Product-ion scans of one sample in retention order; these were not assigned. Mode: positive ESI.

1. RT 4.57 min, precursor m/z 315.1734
| m/z | rel. int. |
|---|---|
| 315.175 | 999 |
| 313.186 | 251 |
| 313.126 | 258 |
| 311.178 | 165 |
| 295.213 | 112 |
| 295.185 | 225 |
| 278.215 | 357 |
| 277.206 | 218 |
| 273.149 | 172 |
| 272.117 | 112 |
| 264.088 | 66 |
| 264.062 | 192 |
| 257.080 | 351 |
| 256.114 | 258 |
| 249.032 | 311 |
| 205.130 | 476 |
| 177.128 | 179 |
| 165.129 | 212 |
| 160.084 | 205 |
| 154.965 | 265 |
| 154.802 | 311 |
| 149.061 | 284 |
| 135.115 | 291 |
| 105.034 | 298 |
| 96.997 | 284 |

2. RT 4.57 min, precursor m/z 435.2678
| m/z | rel. int. |
|---|---|
| 435.270 | 999 |
| 433.258 | 234 |
| 433.201 | 265 |
| 418.720 | 177 |
| 415.306 | 169 |
| 412.799 | 161 |
| 402.232 | 154 |
| 401.203 | 296 |
| 377.237 | 204 |
| 373.824 | 165 |
| 351.904 | 158 |
| 345.097 | 184 |
| 330.097 | 169 |
| 324.186 | 154 |
| 291.164 | 154 |
| 275.173 | 154 |
| 253.180 | 177 |
| 240.136 | 188 |
| 228.135 | 169 |
| 227.123 | 154 |
| 209.079 | 223 |
| 198.131 | 200 |
| 184.082 | 169 |
| 172.985 | 181 |
| 149.056 | 188 |
| 134.021 | 215 |
| 129.085 | 177 |
| 119.049 | 181 |

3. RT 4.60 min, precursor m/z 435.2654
| m/z | rel. int. |
|---|---|
| 435.271 | 999 |
| 433.260 | 870 |
| 433.216 | 241 |
| 433.158 | 234 |
| 427.230 | 345 |
| 419.311 | 296 |
| 417.145 | 253 |
| 401.283 | 241 |
| 399.288 | 222 |
| 395.265 | 259 |
| 381.233 | 222 |
| 378.781 | 382 |
| 365.379 | 222 |
| 336.189 | 259 |
| 319.144 | 401 |
| 303.058 | 265 |
| 293.011 | 339 |
| 261.107 | 234 |
| 254.921 | 265 |
| 250.051 | 253 |
| 249.101 | 241 |
| 231.066 | 247 |
| 219.111 | 308 |
| 199.119 | 234 |
| 199.071 | 253 |
| 182.102 | 222 |
| 179.000 | 253 |
| 167.076 | 241 |

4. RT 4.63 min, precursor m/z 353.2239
| m/z | rel. int. |
|---|---|
| 351.215 | 666 |
| 349.661 | 266 |
| 336.244 | 566 |
| 334.211 | 600 |
| 325.036 | 583 |
| 319.217 | 533 |
| 318.226 | 633 |
| 313.221 | 683 |
| 310.129 | 300 |
| 306.962 | 466 |
| 302.151 | 550 |
| 295.302 | 683 |
| 293.165 | 600 |
| 277.072 | 866 |
| 245.140 | 433 |
| 236.147 | 533 |
| 227.210 | 633 |
| 203.130 | 200 |
| 197.035 | 233 |
| 187.048 | 516 |
| 171.114 | 999 |
| 167.215 | 799 |
| 159.116 | 616 |
| 155.191 | 783 |
| 154.921 | 716 |
| 147.080 | 649 |
| 140.109 | 882 |
| 95.051 | 882 |

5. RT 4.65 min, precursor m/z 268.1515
| m/z | rel. int. |
|---|---|
| 249.149 | 999 |
| 233.141 | 470 |
| 231.218 | 842 |
| 231.139 | 686 |
| 223.136 | 803 |
| 207.127 | 588 |
| 202.028 | 823 |
| 197.096 | 960 |
| 187.119 | 725 |
| 179.107 | 607 |
| 157.084 | 882 |
| 141.096 | 313 |
| 139.107 | 607 |
| 138.849 | 960 |
| 132.122 | 646 |
| 111.921 | 548 |
| 111.040 | 882 |
| 95.082 | 901 |

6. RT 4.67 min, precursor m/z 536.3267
| m/z | rel. int. |
|---|---|
| 536.331 | 999 |
| 534.306 | 503 |
| 534.235 | 323 |
| 533.306 | 726 |
| 533.260 | 690 |
| 503.263 | 439 |
| 471.161 | 381 |
| 449.090 | 345 |
| 419.228 | 467 |
| 403.671 | 323 |
| 377.234 | 338 |
| 349.185 | 381 |
| 347.242 | 345 |
| 301.059 | 316 |
| 296.199 | 359 |
| 293.929 | 518 |
| 293.182 | 410 |
| 289.063 | 323 |
| 283.057 | 316 |
| 265.137 | 395 |
| 261.106 | 582 |
| 249.111 | 331 |
| 229.053 | 424 |
| 185.096 | 331 |
| 167.107 | 323 |
| 129.108 | 431 |
| 127.069 | 316 |
| 74.899 | 345 |

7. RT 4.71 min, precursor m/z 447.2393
| m/z | rel. int. |
|---|---|
| 445.255 | 541 |
| 445.053 | 251 |
| 430.256 | 206 |
| 429.311 | 219 |
| 427.169 | 206 |
| 415.233 | 999 |
| 410.231 | 219 |
| 409.281 | 316 |
| 363.183 | 232 |
| 333.169 | 309 |
| 326.969 | 258 |
| 287.160 | 219 |
| 275.153 | 277 |
| 262.041 | 213 |
| 245.139 | 451 |
| 230.111 | 271 |
| 227.123 | 496 |
| 226.083 | 290 |
| 219.910 | 277 |
| 192.110 | 342 |
| 190.054 | 200 |
| 189.120 | 297 |
| 189.101 | 219 |
| 162.848 | 213 |
| 131.085 | 232 |
| 125.094 | 213 |
| 123.041 | 277 |
| 89.912 | 284 |

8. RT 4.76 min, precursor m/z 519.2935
| m/z | rel. int. |
|---|---|
| 517.288 | 370 |
| 517.250 | 361 |
| 517.221 | 361 |
| 516.512 | 666 |
| 502.414 | 342 |
| 482.277 | 398 |
| 475.148 | 361 |
| 425.258 | 342 |
| 408.810 | 324 |
| 403.207 | 342 |
| 392.248 | 324 |
| 388.237 | 564 |
| 331.179 | 333 |
| 330.173 | 324 |
| 302.338 | 342 |
| 298.945 | 999 |
| 275.150 | 370 |
| 265.088 | 444 |
| 244.091 | 453 |
| 219.108 | 481 |
| 217.083 | 463 |
| 149.120 | 416 |
| 143.089 | 398 |
| 132.928 | 444 |
| 128.056 | 342 |
| 126.098 | 527 |
| 94.054 | 398 |
| 76.973 | 472 |

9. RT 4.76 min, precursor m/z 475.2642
| m/z | rel. int. |
|---|---|
| 475.268 | 999 |
| 472.233 | 598 |
| 471.861 | 455 |
| 457.254 | 401 |
| 455.192 | 437 |
| 453.911 | 518 |
| 448.229 | 428 |
| 442.296 | 401 |
| 434.245 | 446 |
| 417.272 | 401 |
| 417.109 | 535 |
| 413.139 | 419 |
| 371.166 | 446 |
| 349.073 | 410 |
| 335.034 | 446 |
| 323.223 | 401 |
| 309.184 | 482 |
| 302.178 | 535 |
| 290.156 | 464 |
| 273.100 | 464 |
| 265.218 | 544 |
| 263.089 | 437 |
| 263.057 | 410 |
| 261.115 | 678 |
| 215.137 | 464 |
| 175.073 | 428 |
| 149.134 | 464 |
| 108.872 | 392 |

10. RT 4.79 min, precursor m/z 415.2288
| m/z | rel. int. |
|---|---|
| 415.232 | 999 |
| 413.268 | 280 |
| 410.888 | 329 |
| 397.234 | 267 |
| 396.286 | 260 |
| 380.212 | 301 |
| 377.264 | 397 |
| 367.699 | 233 |
| 367.127 | 349 |
| 311.199 | 349 |
| 289.275 | 246 |
| 283.254 | 287 |
| 283.164 | 260 |
| 278.099 | 246 |
| 261.106 | 554 |
| 249.154 | 280 |
| 243.094 | 233 |
| 239.122 | 329 |
| 235.165 | 240 |
| 230.002 | 308 |
| 227.129 | 370 |
| 171.107 | 322 |
| 146.983 | 322 |
| 145.100 | 301 |
| 133.128 | 315 |
| 125.060 | 383 |
| 111.040 | 301 |
| 89.991 | 294 |

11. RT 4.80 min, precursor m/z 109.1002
| m/z | rel. int. |
|---|---|
| 109.098 | 999 |
| 107.050 | 458 |
| 95.563 | 394 |

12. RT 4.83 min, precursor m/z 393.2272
| m/z | rel. int. |
|---|---|
| 393.225 | 999 |
| 391.245 | 322 |
| 391.207 | 169 |
| 391.160 | 132 |
| 391.129 | 159 |
| 389.120 | 122 |
| 388.131 | 148 |
| 377.233 | 148 |
| 375.253 | 312 |
| 355.175 | 148 |
| 349.225 | 122 |
| 343.314 | 206 |
| 336.905 | 169 |
| 330.245 | 201 |
| 297.104 | 248 |
| 293.134 | 190 |
| 285.137 | 233 |
| 256.031 | 238 |
| 249.145 | 174 |
| 235.132 | 196 |
| 233.146 | 264 |
| 231.096 | 238 |
| 218.125 | 248 |
| 211.098 | 169 |
| 167.061 | 174 |
| 159.090 | 159 |
| 149.015 | 206 |
| 127.078 | 196 |

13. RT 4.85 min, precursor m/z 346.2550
| m/z | rel. int. |
|---|---|
| 328.251 | 697 |
| 313.228 | 460 |
| 311.273 | 683 |
| 311.238 | 486 |
| 310.248 | 526 |
| 295.223 | 683 |
| 295.196 | 776 |
| 281.048 | 565 |
| 267.195 | 473 |
| 263.115 | 552 |
| 253.211 | 447 |
| 237.141 | 526 |
| 235.129 | 473 |
| 232.102 | 447 |
| 217.188 | 999 |
| 207.206 | 500 |
| 187.846 | 736 |
| 173.124 | 447 |
| 173.095 | 473 |
| 163.115 | 644 |
| 163.077 | 894 |
| 161.135 | 657 |
| 160.016 | 657 |
| 157.118 | 539 |
| 138.097 | 592 |
| 104.870 | 526 |
| 100.047 | 447 |
| 91.051 | 421 |

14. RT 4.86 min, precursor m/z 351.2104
| m/z | rel. int. |
|---|---|
| 351.212 | 999 |
| 349.230 | 172 |
| 349.194 | 582 |
| 335.193 | 257 |
| 335.088 | 208 |
| 333.091 | 37 |
| 330.155 | 208 |
| 313.869 | 221 |
| 305.203 | 190 |
| 279.146 | 245 |
| 254.864 | 172 |
| 253.940 | 190 |
| 209.159 | 172 |
| 205.129 | 227 |
| 201.078 | 239 |
| 199.105 | 227 |
| 193.037 | 251 |
| 168.011 | 227 |
| 152.036 | 313 |
| 151.078 | 343 |
| 125.096 | 221 |
| 115.005 | 208 |
| 91.044 | 221 |

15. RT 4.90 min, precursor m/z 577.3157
| m/z | rel. int. |
|---|---|
| 577.319 | 999 |
| 575.306 | 803 |
| 569.874 | 359 |
| 560.359 | 287 |
| 560.015 | 313 |
| 559.303 | 346 |
| 547.305 | 313 |
| 532.667 | 300 |
| 512.615 | 340 |
| 501.028 | 307 |
| 439.249 | 294 |
| 437.690 | 300 |
| 397.183 | 287 |
| 386.244 | 333 |
| 351.197 | 300 |
| 347.197 | 333 |
| 340.947 | 366 |
| 338.108 | 464 |
| 303.984 | 340 |
| 281.132 | 307 |
| 250.168 | 287 |
| 223.136 | 327 |
| 220.135 | 294 |
| 209.145 | 346 |
| 185.787 | 359 |
| 181.057 | 346 |
| 153.087 | 392 |
| 151.107 | 359 |

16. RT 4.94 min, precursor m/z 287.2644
| m/z | rel. int. |
|---|---|
| 287.266 | 685 |
| 285.272 | 185 |
| 273.008 | 64 |
| 270.238 | 205 |
| 248.134 | 145 |
| 244.863 | 133 |
| 228.953 | 149 |
| 228.929 | 121 |
| 227.219 | 145 |
| 226.757 | 72 |
| 226.217 | 999 |
| 226.128 | 230 |
| 217.168 | 181 |
| 209.119 | 121 |
| 201.104 | 149 |
| 171.069 | 169 |
| 169.047 | 169 |
| 125.131 | 189 |
| 116.928 | 210 |
| 111.114 | 173 |

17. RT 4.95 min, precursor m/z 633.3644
| m/z | rel. int. |
|---|---|
| 631.359 | 999 |
| 630.268 | 453 |
| 619.883 | 453 |
| 547.663 | 336 |
| 516.276 | 336 |
| 459.247 | 311 |
| 448.305 | 395 |
| 429.211 | 294 |
| 415.261 | 336 |
| 389.249 | 294 |
| 379.134 | 327 |
| 377.167 | 344 |
| 367.249 | 302 |
| 365.154 | 386 |
| 347.319 | 327 |
| 343.182 | 369 |
| 323.112 | 353 |
| 305.179 | 495 |
| 299.059 | 294 |
| 275.166 | 395 |
| 273.107 | 311 |
| 267.156 | 327 |
| 217.127 | 445 |
| 211.113 | 344 |
| 181.046 | 562 |
| 174.023 | 411 |
| 151.122 | 495 |
| 97.066 | 285 |

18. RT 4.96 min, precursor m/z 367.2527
| m/z | rel. int. |
|---|---|
| 367.257 | 999 |
| 365.230 | 66 |
| 365.196 | 63 |
| 365.133 | 721 |
| 357.237 | 66 |
| 351.882 | 94 |
| 350.998 | 56 |
| 349.206 | 64 |
| 347.227 | 70 |
| 340.825 | 57 |
| 335.223 | 56 |
| 333.247 | 71 |
| 327.146 | 70 |
| 320.046 | 76 |
| 308.152 | 70 |
| 297.038 | 94 |
| 296.188 | 71 |
| 286.203 | 50 |
| 281.128 | 57 |
| 271.051 | 54 |
| 256.739 | 83 |
| 249.192 | 78 |
| 227.216 | 76 |
| 226.213 | 80 |
| 187.070 | 71 |
| 183.108 | 80 |
| 142.986 | 102 |
| 142.052 | 61 |

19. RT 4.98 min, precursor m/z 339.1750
| m/z | rel. int. |
|---|---|
| 339.178 | 999 |
| 337.192 | 253 |
| 337.153 | 113 |
| 337.106 | 285 |
| 336.883 | 92 |
| 324.329 | 54 |
| 323.212 | 70 |
| 305.241 | 62 |
| 292.316 | 70 |
| 292.248 | 57 |
| 291.201 | 108 |
| 282.217 | 48 |
| 272.091 | 137 |
| 265.149 | 70 |
| 250.180 | 57 |
| 237.144 | 78 |
| 222.129 | 154 |
| 219.111 | 102 |
| 203.107 | 118 |
| 197.085 | 110 |
| 177.093 | 100 |
| 151.107 | 89 |
| 137.058 | 124 |
| 135.083 | 89 |
| 125.094 | 140 |
| 121.090 | 81 |
| 109.023 | 92 |
| 93.003 | 145 |

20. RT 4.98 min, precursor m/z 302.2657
| m/z | rel. int. |
|---|---|
| 285.170 | 223 |
| 284.265 | 335 |
| 284.215 | 276 |
| 284.119 | 175 |
| 269.732 | 69 |
| 267.254 | 250 |
| 266.248 | 999 |
| 248.232 | 266 |
| 241.254 | 282 |
| 240.287 | 96 |
| 239.110 | 271 |
| 237.239 | 186 |
| 236.768 | 74 |
| 236.232 | 234 |
| 234.220 | 202 |
| 226.217 | 276 |
| 220.096 | 239 |
| 211.153 | 80 |
| 211.133 | 117 |
| 206.125 | 234 |
| 205.186 | 223 |
| 199.220 | 276 |
| 197.062 | 207 |
| 172.109 | 128 |
| 153.093 | 197 |
| 149.061 | 186 |
| 86.964 | 191 |
| 75.896 | 159 |

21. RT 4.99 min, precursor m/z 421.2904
| m/z | rel. int. |
|---|---|
| 421.288 | 999 |
| 419.232 | 600 |
| 419.164 | 202 |
| 405.255 | 248 |
| 403.207 | 196 |
| 394.122 | 255 |
| 385.231 | 202 |
| 375.257 | 248 |
| 371.668 | 261 |
| 353.227 | 268 |
| 333.214 | 189 |
| 304.029 | 294 |
| 295.155 | 229 |
| 281.996 | 287 |
| 265.098 | 261 |
| 261.110 | 242 |
| 240.239 | 340 |
| 221.018 | 300 |
| 219.137 | 281 |
| 207.138 | 229 |
| 197.054 | 222 |
| 186.906 | 268 |
| 183.097 | 327 |
| 183.030 | 300 |
| 181.064 | 261 |
| 143.067 | 261 |
| 120.992 | 294 |
| 90.993 | 294 |

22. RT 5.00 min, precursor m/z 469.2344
| m/z | rel. int. |
|---|---|
| 467.268 | 710 |
| 467.229 | 999 |
| 448.258 | 460 |
| 440.317 | 526 |
| 433.262 | 434 |
| 427.191 | 579 |
| 426.137 | 539 |
| 400.804 | 434 |
| 393.186 | 579 |
| 391.432 | 592 |
| 391.050 | 539 |
| 357.057 | 473 |
| 353.190 | 526 |
| 353.107 | 500 |
| 340.230 | 434 |
| 335.164 | 447 |
| 323.717 | 526 |
| 304.227 | 552 |
| 293.212 | 618 |
| 293.106 | 434 |
| 283.140 | 697 |
| 265.062 | 513 |
| 249.217 | 749 |
| 239.153 | 460 |
| 224.091 | 473 |
| 223.106 | 697 |
| 191.140 | 421 |
| 107.050 | 460 |

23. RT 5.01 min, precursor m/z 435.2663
| m/z | rel. int. |
|---|---|
| 433.261 | 613 |
| 433.251 | 999 |
| 433.236 | 368 |
| 433.215 | 587 |
| 433.203 | 403 |
| 433.125 | 394 |
| 419.306 | 342 |
| 418.186 | 350 |
| 415.232 | 333 |
| 415.131 | 377 |
| 406.219 | 342 |
| 399.323 | 333 |
| 399.251 | 342 |
| 366.273 | 333 |
| 323.061 | 315 |
| 320.138 | 386 |
| 289.360 | 359 |
| 279.082 | 350 |
| 245.143 | 421 |
| 241.235 | 377 |
| 227.122 | 324 |
| 213.051 | 429 |
| 209.113 | 315 |
| 193.129 | 377 |
| 191.115 | 359 |
| 159.110 | 324 |
| 159.083 | 421 |
| 131.046 | 350 |

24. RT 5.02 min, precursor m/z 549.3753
| m/z | rel. int. |
|---|---|
| 549.374 | 999 |
| 547.353 | 376 |
| 547.300 | 804 |
| 546.356 | 350 |
| 546.287 | 487 |
| 542.189 | 324 |
| 537.606 | 363 |
| 533.203 | 298 |
| 530.325 | 292 |
| 451.246 | 285 |
| 445.254 | 292 |
| 425.684 | 305 |
| 415.226 | 487 |
| 414.183 | 311 |
| 397.194 | 350 |
| 368.058 | 337 |
| 348.072 | 370 |
| 341.167 | 318 |
| 335.186 | 448 |
| 331.197 | 350 |
| 309.169 | 285 |
| 281.081 | 272 |
| 267.113 | 474 |
| 237.077 | 272 |
| 228.134 | 279 |
| 207.094 | 331 |
| 141.090 | 279 |
| 122.027 | 311 |

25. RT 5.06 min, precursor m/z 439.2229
| m/z | rel. int. |
|---|---|
| 439.229 | 999 |
| 437.360 | 124 |
| 437.276 | 160 |
| 437.245 | 129 |
| 436.272 | 98 |
| 422.271 | 124 |
| 420.142 | 129 |
| 419.196 | 135 |
| 409.103 | 132 |
| 403.258 | 107 |
| 398.055 | 163 |
| 376.279 | 93 |
| 360.219 | 104 |
| 356.312 | 93 |
| 356.158 | 135 |
| 351.210 | 101 |
| 345.204 | 138 |
| 343.136 | 183 |
| 342.179 | 96 |
| 325.204 | 96 |
| 319.224 | 107 |
| 277.194 | 107 |
| 249.164 | 113 |
| 220.134 | 115 |
| 201.053 | 104 |
| 177.056 | 144 |
| 163.036 | 115 |
| 143.107 | 115 |

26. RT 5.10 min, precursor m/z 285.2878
| m/z | rel. int. |
|---|---|
| 285.289 | 999 |
| 283.177 | 134 |
| 283.151 | 201 |
| 267.762 | 180 |
| 241.235 | 166 |
| 240.803 | 39 |
| 240.230 | 480 |
| 230.132 | 194 |
| 227.801 | 60 |
| 225.147 | 131 |
| 224.109 | 155 |
| 219.170 | 162 |
| 217.077 | 134 |
| 215.841 | 155 |
| 205.200 | 191 |
| 203.175 | 148 |
| 159.133 | 113 |
| 156.092 | 152 |
| 147.116 | 212 |
| 143.067 | 95 |
| 111.118 | 64 |
| 111.080 | 169 |
| 110.063 | 162 |
| 106.083 | 145 |
| 100.061 | 159 |
| 91.051 | 120 |

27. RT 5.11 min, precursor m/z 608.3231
| m/z | rel. int. |
|---|---|
| 605.356 | 725 |
| 601.171 | 725 |
| 583.106 | 773 |
| 579.344 | 677 |
| 555.830 | 677 |
| 551.120 | 999 |
| 512.312 | 806 |
| 508.620 | 806 |
| 495.252 | 725 |
| 481.782 | 628 |
| 438.252 | 644 |
| 435.128 | 660 |
| 429.137 | 628 |
| 421.249 | 709 |
| 413.244 | 725 |
| 409.248 | 854 |
| 397.266 | 725 |
| 365.132 | 644 |
| 349.251 | 725 |
| 345.312 | 854 |
| 323.219 | 999 |
| 301.172 | 660 |
| 273.110 | 822 |
| 267.153 | 677 |
| 227.150 | 628 |
| 227.120 | 854 |
| 206.119 | 709 |
| 119.040 | 757 |

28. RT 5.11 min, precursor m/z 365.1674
| m/z | rel. int. |
|---|---|
| 363.437 | 672 |
| 363.251 | 709 |
| 363.178 | 727 |
| 356.173 | 817 |
| 348.767 | 799 |
| 345.245 | 672 |
| 331.179 | 781 |
| 325.215 | 527 |
| 324.028 | 672 |
| 322.143 | 563 |
| 319.227 | 599 |
| 314.134 | 527 |
| 301.169 | 799 |
| 299.114 | 981 |
| 291.201 | 745 |
| 275.113 | 963 |
| 254.137 | 999 |
| 251.125 | 599 |
| 250.183 | 654 |
| 245.012 | 836 |
| 237.108 | 599 |
| 213.034 | 527 |
| 211.165 | 909 |
| 210.168 | 727 |
| 182.118 | 599 |
| 159.105 | 890 |
| 125.060 | 745 |
| 105.068 | 563 |

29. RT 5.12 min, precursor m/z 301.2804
| m/z | rel. int. |
|---|---|
| 301.284 | 318 |
| 299.224 | 47 |
| 299.184 | 96 |
| 284.257 | 60 |
| 265.204 | 52 |
| 259.127 | 67 |
| 258.253 | 116 |
| 249.189 | 54 |
| 245.074 | 68 |
| 244.993 | 68 |
| 241.233 | 192 |
| 240.231 | 999 |
| 240.108 | 60 |
| 240.003 | 80 |
| 239.821 | 46 |
| 220.279 | 54 |
| 205.936 | 62 |
| 203.025 | 54 |
| 198.177 | 59 |
| 183.933 | 51 |
| 170.138 | 73 |
| 148.993 | 86 |
| 141.121 | 68 |
| 137.173 | 52 |
| 118.990 | 91 |
| 117.148 | 55 |
| 109.100 | 99 |
| 91.051 | 81 |

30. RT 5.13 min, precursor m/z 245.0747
| m/z | rel. int. |
|---|---|
| 245.078 | 999 |
| 243.087 | 190 |
| 239.079 | 303 |
| 227.129 | 341 |
| 227.096 | 209 |
| 226.218 | 272 |
| 225.114 | 285 |
| 208.179 | 247 |
| 207.203 | 196 |
| 205.129 | 221 |
| 205.083 | 234 |
| 162.825 | 209 |
| 151.807 | 38 |
| 141.164 | 221 |
| 135.050 | 259 |
| 125.100 | 354 |

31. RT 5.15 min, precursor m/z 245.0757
| m/z | rel. int. |
|---|---|
| 245.076 | 999 |
| 237.951 | 115 |
| 226.176 | 38 |
| 226.119 | 38 |
| 225.174 | 161 |
| 225.099 | 168 |
| 218.946 | 129 |
| 202.098 | 101 |
| 198.137 | 42 |
| 189.136 | 234 |
| 187.075 | 112 |
| 175.131 | 143 |
| 170.019 | 157 |
| 159.120 | 126 |
| 151.007 | 129 |
| 135.050 | 136 |
| 131.005 | 129 |
| 130.978 | 161 |
| 123.078 | 136 |

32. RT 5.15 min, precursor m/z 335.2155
| m/z | rel. int. |
|---|---|
| 335.217 | 999 |
| 333.193 | 73 |
| 333.152 | 83 |
| 333.116 | 122 |
| 331.686 | 59 |
| 324.358 | 105 |
| 322.804 | 117 |
| 305.272 | 90 |
| 294.703 | 134 |
| 291.126 | 117 |
| 289.197 | 107 |
| 289.174 | 115 |
| 281.258 | 90 |
| 271.169 | 107 |
| 269.200 | 85 |
| 261.114 | 137 |
| 240.269 | 93 |
| 240.225 | 76 |
| 239.113 | 76 |
| 207.978 | 151 |
| 203.110 | 68 |
| 201.064 | 64 |
| 184.144 | 110 |
| 174.194 | 66 |
| 155.970 | 105 |
| 118.942 | 85 |
| 110.063 | 93 |

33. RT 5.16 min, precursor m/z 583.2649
| m/z | rel. int. |
|---|---|
| 583.268 | 999 |
| 581.420 | 268 |
| 581.345 | 304 |
| 567.318 | 221 |
| 563.330 | 190 |
| 540.138 | 273 |
| 467.129 | 196 |
| 446.401 | 196 |
| 413.013 | 190 |
| 409.260 | 258 |
| 405.147 | 190 |
| 397.261 | 201 |
| 393.261 | 221 |
| 385.090 | 190 |
| 365.143 | 185 |
| 363.175 | 216 |
| 347.182 | 216 |
| 335.157 | 221 |
| 330.270 | 211 |
| 271.182 | 196 |
| 265.097 | 252 |
| 245.093 | 227 |
| 227.136 | 309 |
| 213.226 | 201 |
| 143.107 | 211 |
| 125.109 | 216 |
| 115.057 | 201 |
| 81.897 | 206 |

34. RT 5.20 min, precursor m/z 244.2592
| m/z | rel. int. |
|---|---|
| 232.096 | 687 |
| 231.869 | 999 |
| 229.143 | 895 |
| 226.230 | 229 |
| 219.099 | 708 |
| 208.167 | 937 |
| 205.003 | 395 |
| 187.089 | 874 |
| 169.122 | 749 |
| 162.082 | 603 |
| 135.053 | 562 |

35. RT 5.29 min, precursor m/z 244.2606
| m/z | rel. int. |
|---|---|
| 244.264 | 999 |
| 234.041 | 96 |
| 232.020 | 172 |
| 205.106 | 182 |
| 191.930 | 229 |
| 191.002 | 215 |
| 177.966 | 81 |
| 142.100 | 277 |
| 135.056 | 215 |
| 101.075 | 210 |

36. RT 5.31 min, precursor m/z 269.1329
| m/z | rel. int. |
|---|---|
| 269.133 | 976 |
| 267.157 | 999 |
| 254.248 | 684 |
| 254.064 | 300 |
| 253.810 | 277 |
| 253.002 | 200 |
| 252.009 | 346 |
| 236.235 | 338 |
| 236.177 | 284 |
| 235.932 | 315 |
| 224.229 | 269 |
| 218.193 | 223 |
| 210.200 | 230 |
| 209.103 | 300 |
| 191.032 | 330 |
| 185.061 | 307 |
| 167.146 | 307 |
| 163.145 | 246 |
| 158.957 | 238 |
| 154.080 | 284 |
| 127.081 | 254 |

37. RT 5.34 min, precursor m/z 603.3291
| m/z | rel. int. |
|---|---|
| 603.334 | 999 |
| 601.310 | 220 |
| 587.420 | 226 |
| 570.339 | 295 |
| 565.321 | 231 |
| 560.971 | 328 |
| 523.536 | 226 |
| 493.274 | 236 |
| 473.266 | 252 |
| 467.198 | 215 |
| 457.215 | 311 |
| 456.151 | 247 |
| 443.249 | 263 |
| 435.377 | 242 |
| 415.265 | 236 |
| 413.235 | 269 |
| 402.224 | 226 |
| 388.241 | 215 |
| 361.230 | 215 |
| 319.188 | 226 |
| 305.185 | 231 |
| 275.146 | 247 |
| 230.253 | 236 |
| 203.019 | 242 |
| 167.104 | 226 |
| 162.031 | 263 |
| 160.989 | 252 |
| 131.005 | 274 |

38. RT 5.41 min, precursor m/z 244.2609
| m/z | rel. int. |
|---|---|
| 244.264 | 999 |
| 242.135 | 59 |
| 229.839 | 53 |
| 229.185 | 127 |
| 221.095 | 182 |
| 205.069 | 43 |
| 204.135 | 111 |
| 204.064 | 62 |
| 201.100 | 167 |
| 163.061 | 130 |
| 152.156 | 161 |
| 135.052 | 133 |
| 117.068 | 139 |
| 101.061 | 152 |
| 83.097 | 105 |
| 77.943 | 99 |

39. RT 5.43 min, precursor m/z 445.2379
| m/z | rel. int. |
|---|---|
| 445.237 | 999 |
| 443.218 | 46 |
| 442.775 | 69 |
| 434.751 | 53 |
| 434.245 | 65 |
| 429.285 | 60 |
| 427.260 | 49 |
| 425.256 | 49 |
| 382.917 | 51 |
| 373.189 | 46 |
| 342.116 | 60 |
| 338.206 | 54 |
| 337.193 | 76 |
| 335.179 | 53 |
| 322.239 | 57 |
| 309.113 | 45 |
| 283.006 | 81 |
| 265.324 | 49 |
| 261.126 | 53 |
| 255.121 | 59 |
| 234.153 | 65 |
| 225.174 | 49 |
| 224.136 | 45 |
| 210.133 | 55 |
| 177.117 | 48 |
| 171.136 | 83 |
| 138.090 | 53 |
| 113.964 | 45 |

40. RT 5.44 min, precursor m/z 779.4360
| m/z | rel. int. |
|---|---|
| 779.436 | 999 |
| 777.374 | 248 |
| 771.334 | 265 |
| 743.465 | 199 |
| 733.232 | 221 |
| 656.106 | 337 |
| 535.273 | 210 |
| 504.329 | 210 |
| 501.058 | 193 |
| 461.233 | 237 |
| 411.259 | 248 |
| 405.231 | 193 |
| 394.102 | 226 |
| 390.267 | 243 |
| 385.227 | 199 |
| 381.283 | 248 |
| 365.146 | 210 |
| 345.130 | 215 |
| 338.170 | 243 |
| 335.208 | 210 |
| 315.045 | 226 |
| 305.171 | 221 |
| 296.695 | 221 |
| 269.128 | 248 |
| 263.031 | 265 |
| 168.070 | 204 |
| 132.067 | 270 |
| 111.082 | 204 |

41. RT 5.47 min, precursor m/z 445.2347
| m/z | rel. int. |
|---|---|
| 445.238 | 999 |
| 443.273 | 266 |
| 428.231 | 138 |
| 426.301 | 152 |
| 424.680 | 169 |
| 423.127 | 156 |
| 416.224 | 152 |
| 409.265 | 145 |
| 406.238 | 152 |
| 387.215 | 138 |
| 369.236 | 138 |
| 359.117 | 145 |
| 309.184 | 138 |
| 283.141 | 135 |
| 267.257 | 131 |
| 258.138 | 145 |
| 250.130 | 131 |
| 241.131 | 218 |
| 235.123 | 173 |
| 233.125 | 142 |
| 231.175 | 138 |
| 216.017 | 197 |
| 197.107 | 152 |
| 181.124 | 138 |
| 165.042 | 190 |
| 135.057 | 152 |
| 113.061 | 218 |
| 98.092 | 207 |

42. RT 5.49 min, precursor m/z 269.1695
| m/z | rel. int. |
|---|---|
| 269.170 | 999 |
| 267.156 | 514 |
| 267.127 | 97 |
| 250.155 | 188 |
| 217.197 | 194 |
| 216.099 | 74 |
| 209.119 | 251 |
| 169.993 | 166 |
| 169.125 | 217 |
| 135.120 | 263 |
| 134.099 | 337 |
| 98.961 | 274 |
| 95.087 | 245 |
| 91.097 | 177 |

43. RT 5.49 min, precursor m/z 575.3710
| m/z | rel. int. |
|---|---|
| 575.373 | 999 |
| 573.199 | 231 |
| 556.332 | 212 |
| 535.293 | 179 |
| 519.351 | 245 |
| 457.288 | 170 |
| 452.720 | 189 |
| 447.269 | 203 |
| 439.255 | 189 |
| 436.412 | 193 |
| 430.260 | 165 |
| 414.216 | 193 |
| 410.223 | 179 |
| 373.201 | 193 |
| 364.224 | 170 |
| 341.109 | 179 |
| 338.101 | 212 |
| 333.206 | 221 |
| 333.160 | 193 |
| 325.079 | 189 |
| 262.186 | 193 |
| 262.106 | 231 |
| 245.124 | 174 |
| 241.752 | 221 |
| 223.092 | 203 |
| 213.075 | 184 |
| 199.091 | 165 |
| 145.093 | 174 |

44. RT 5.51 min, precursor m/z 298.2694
| m/z | rel. int. |
|---|---|
| 298.271 | 299 |
| 282.264 | 158 |
| 281.266 | 356 |
| 280.263 | 999 |
| 269.069 | 248 |
| 263.247 | 147 |
| 262.724 | 254 |
| 262.260 | 119 |
| 262.218 | 119 |
| 261.220 | 243 |
| 257.246 | 390 |
| 251.179 | 192 |
| 250.277 | 322 |
| 245.071 | 260 |
| 221.228 | 164 |
| 210.182 | 158 |
| 201.163 | 198 |
| 195.023 | 192 |
| 175.146 | 220 |
| 149.095 | 254 |
| 136.172 | 34 |
| 123.116 | 260 |
| 111.076 | 175 |
| 102.860 | 107 |
| 101.097 | 141 |

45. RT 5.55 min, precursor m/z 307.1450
| m/z | rel. int. |
|---|---|
| 305.162 | 475 |
| 302.902 | 650 |
| 297.155 | 662 |
| 293.908 | 212 |
| 291.194 | 999 |
| 289.174 | 537 |
| 284.119 | 387 |
| 283.030 | 512 |
| 280.284 | 575 |
| 278.066 | 412 |
| 271.215 | 225 |
| 267.189 | 537 |
| 266.012 | 475 |
| 245.066 | 462 |
| 239.055 | 537 |
| 238.729 | 237 |
| 237.819 | 762 |
| 237.157 | 162 |
| 235.037 | 287 |
| 211.127 | 412 |
| 194.126 | 562 |
| 193.123 | 537 |
| 191.173 | 375 |
| 188.103 | 625 |
| 135.043 | 625 |
| 133.123 | 162 |
| 129.151 | 250 |
| 127.114 | 425 |

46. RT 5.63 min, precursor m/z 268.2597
| m/z | rel. int. |
|---|---|
| 268.260 | 999 |
| 249.142 | 290 |
| 245.056 | 284 |
| 236.083 | 654 |
| 233.186 | 179 |
| 227.085 | 623 |
| 223.169 | 240 |
| 178.992 | 191 |
| 155.112 | 130 |
| 149.139 | 296 |
| 135.051 | 259 |
| 107.081 | 271 |
| 95.082 | 136 |

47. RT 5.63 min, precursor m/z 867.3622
| m/z | rel. int. |
|---|---|
| 865.475 | 94 |
| 865.428 | 83 |
| 865.387 | 83 |
| 805.390 | 98 |
| 525.306 | 96 |
| 512.052 | 85 |
| 481.229 | 83 |
| 459.940 | 85 |
| 456.964 | 90 |
| 456.327 | 83 |
| 455.167 | 205 |
| 454.247 | 87 |
| 454.167 | 341 |
| 453.356 | 83 |
| 453.253 | 125 |
| 453.168 | 999 |
| 437.204 | 155 |
| 436.247 | 83 |
| 387.274 | 83 |
| 375.192 | 98 |
| 372.394 | 96 |
| 297.183 | 83 |
| 261.079 | 109 |
| 199.043 | 87 |
| 189.158 | 83 |
| 177.051 | 98 |
| 137.056 | 96 |
| 94.025 | 90 |

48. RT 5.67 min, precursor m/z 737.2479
| m/z | rel. int. |
|---|---|
| 737.255 | 999 |
| 733.410 | 150 |
| 730.407 | 184 |
| 721.382 | 150 |
| 719.336 | 169 |
| 718.877 | 177 |
| 718.364 | 219 |
| 701.785 | 150 |
| 666.353 | 184 |
| 587.261 | 173 |
| 579.325 | 165 |
| 473.358 | 154 |
| 439.282 | 150 |
| 437.188 | 230 |
| 425.217 | 158 |
| 421.253 | 158 |
| 401.143 | 150 |
| 389.234 | 154 |
| 381.214 | 165 |
| 353.209 | 161 |
| 319.295 | 177 |
| 293.124 | 169 |
| 291.093 | 211 |
| 230.253 | 173 |
| 157.098 | 173 |
| 133.101 | 177 |
| 118.039 | 196 |
| 95.089 | 207 |

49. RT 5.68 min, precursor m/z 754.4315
| m/z | rel. int. |
|---|---|
| 754.424 | 999 |
| 752.423 | 214 |
| 751.938 | 467 |
| 751.371 | 299 |
| 741.313 | 172 |
| 730.095 | 218 |
| 689.413 | 168 |
| 688.394 | 299 |
| 643.026 | 195 |
| 631.388 | 214 |
| 512.241 | 210 |
| 490.317 | 188 |
| 438.202 | 268 |
| 437.193 | 854 |
| 426.215 | 195 |
| 397.179 | 165 |
| 395.938 | 168 |
| 383.222 | 172 |
| 367.337 | 176 |
| 359.098 | 195 |
| 337.102 | 360 |
| 319.192 | 214 |
| 236.091 | 214 |
| 227.117 | 168 |
| 193.121 | 191 |
| 179.101 | 165 |
| 169.053 | 168 |
| 133.078 | 180 |

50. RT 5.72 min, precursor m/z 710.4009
| m/z | rel. int. |
|---|---|
| 710.406 | 999 |
| 708.709 | 179 |
| 708.423 | 364 |
| 708.096 | 163 |
| 707.929 | 234 |
| 707.460 | 254 |
| 707.371 | 176 |
| 699.935 | 160 |
| 691.448 | 143 |
| 689.830 | 143 |
| 687.376 | 143 |
| 673.534 | 140 |
| 645.317 | 146 |
| 630.558 | 150 |
| 609.687 | 146 |
| 517.253 | 140 |
| 500.266 | 140 |
| 463.240 | 153 |
| 437.196 | 133 |
| 417.271 | 146 |
| 413.238 | 156 |
| 381.117 | 166 |
| 367.261 | 137 |
| 365.132 | 179 |
| 321.186 | 137 |
| 292.109 | 143 |
| 290.210 | 133 |
| 199.169 | 179 |

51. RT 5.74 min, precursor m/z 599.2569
| m/z | rel. int. |
|---|---|
| 599.257 | 999 |
| 597.334 | 435 |
| 596.782 | 322 |
| 596.323 | 532 |
| 591.291 | 314 |
| 583.348 | 354 |
| 557.216 | 330 |
| 525.296 | 338 |
| 453.245 | 306 |
| 433.262 | 322 |
| 427.045 | 354 |
| 366.205 | 322 |
| 360.238 | 298 |
| 356.203 | 298 |
| 329.139 | 354 |
| 327.228 | 322 |
| 304.185 | 370 |
| 293.168 | 322 |
| 287.157 | 419 |
| 275.133 | 322 |
| 267.013 | 298 |
| 215.040 | 387 |
| 199.178 | 322 |
| 169.055 | 314 |
| 144.947 | 379 |
| 142.941 | 451 |
| 131.072 | 346 |
| 121.101 | 427 |

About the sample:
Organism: Homo sapiens
MS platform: maXis
Method: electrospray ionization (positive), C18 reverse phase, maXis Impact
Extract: ethanol-water (1:1)
Material: skin swab
Clinical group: healthy
Title: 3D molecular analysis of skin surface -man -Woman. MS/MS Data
